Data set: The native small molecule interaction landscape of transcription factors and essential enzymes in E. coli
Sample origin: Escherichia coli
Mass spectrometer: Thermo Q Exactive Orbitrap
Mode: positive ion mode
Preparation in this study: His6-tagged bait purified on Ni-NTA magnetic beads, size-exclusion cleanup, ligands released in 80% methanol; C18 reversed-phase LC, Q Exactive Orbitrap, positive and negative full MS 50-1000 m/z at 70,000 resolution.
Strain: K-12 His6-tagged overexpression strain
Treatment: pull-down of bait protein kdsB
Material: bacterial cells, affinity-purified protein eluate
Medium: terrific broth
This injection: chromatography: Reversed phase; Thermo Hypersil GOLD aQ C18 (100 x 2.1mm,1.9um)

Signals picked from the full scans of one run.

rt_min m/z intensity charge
8.58 572.451 1.1e6 -
8.58 523.302 1.1e6 -
8.58 567.328 9.7e5 1
8.58 301.214 8.4e5 -
8.58 514.409 6.6e5 -
8.58 507.328 5.9e5 -
8.58 528.425 5.8e5 -
8.58 463.302 4.8e5 -
8.58 612.358 2.6e5 -
8.60 542.440 6.9e5 -
8.60 118.086 6.3e5 -
8.60 479.276 2.9e5 -
8.60 172.132 2.3e5 -
8.62 235.336 1.1e6 -
8.62 317.210 8.2e5 -
8.64 298.346 4.6e5 -
8.64 763.595 3.5e5 -
8.64 532.421 2.5e5 -
8.64 450.319 1.8e5 -
8.66 776.587 7.3e5 1
8.66 748.555 6.0e5 1
8.66 792.581 5.6e5 1
8.66 333.204 4.5e5 -
8.66 405.277 2.9e5 -
8.66 517.386 1.9e5 -
8.68 118.156 1.8e6 -
8.68 235.332 1.2e6 -
8.68 732.560 8.7e5 1
8.68 820.612 4.0e5 -
8.68 118.225 2.9e5 -
8.70 688.534 8.4e5 1
8.70 285.289 7.3e5 -
8.70 836.607 4.7e5 -
8.70 896.704 3.8e5 -
8.70 121.130 2.4e5 -
8.71 644.508 7.1e5 -
8.73 235.144 1.2e6 -
8.73 1377.090 1.9e5 -
8.75 704.529 6.5e5 -
8.79 118.157 1.8e6 -
8.79 779.589 4.3e5 -
8.79 118.259 3.5e5 -
8.79 321.183 3.3e5 -
8.79 222.148 3.0e5 -
8.79 121.130 2.3e5 -
8.81 534.400 5.6e5 -
8.81 924.734 5.4e5 1
8.83 156.078 1.1e6 -
8.83 269.186 4.4e5 -
8.83 792.628 3.9e5 -
8.83 118.020 2.7e5 -
8.85 503.387 6.8e5 -
8.87 738.424 1.5e7 1
8.87 754.419 1.5e7 1
8.87 807.620 7.9e5 1
8.91 118.087 1.3e6 -
8.93 791.625 5.5e5 -
8.99 121.130 2.2e5 -
9.00 518.311 1.9e5 -
9.02 808.623 3.0e5 -
9.08 1377.091 2.4e5 -
9.08 164.143 2.3e5 -
9.08 532.422 2.0e5 -
9.10 156.078 2.6e6 -
9.10 140.104 1.7e6 -
9.10 235.335 1.3e6 -
9.10 235.143 1.2e6 -
9.10 118.020 2.7e5 -
9.14 235.621 2.5e5 -
9.16 307.258 2.8e5 -
9.18 238.246 7.1e5 -
9.20 166.086 3.9e5 -
9.20 118.225 3.1e5 -
9.20 502.413 2.2e5 -
9.24 118.088 1.8e6 -
9.29 501.406 5.9e5 -
9.29 517.386 1.5e5 -
9.35 222.148 2.7e5 -
9.35 240.221 2.5e5 -
9.41 503.400 6.6e5 -
9.41 487.392 2.2e5 -
9.43 118.088 1.8e6 -
9.43 152.070 1.1e6 -
9.43 544.457 2.9e5 -
9.43 487.405 2.9e5 -
9.43 121.130 2.3e5 -
9.45 118.095 2.7e5 -
9.45 208.132 2.0e5 -
9.45 173.165 1.5e5 -
9.47 164.143 3.2e5 -
9.51 235.332 1.2e6 -
9.51 249.253 2.2e5 -
9.53 140.104 2.4e6 -
9.56 471.410 3.3e5 -
9.60 118.096 3.3e5 -
9.64 118.089 1.4e6 -
9.66 156.078 1.6e6 -
9.66 235.144 1.0e6 -
9.66 118.155 8.5e5 -
9.70 118.157 1.8e6 -
9.70 118.087 8.6e5 -
9.70 487.405 3.2e5 -
9.78 313.320 1.4e6 1
9.78 150.127 8.8e5 -
9.81 504.390 2.0e5 -
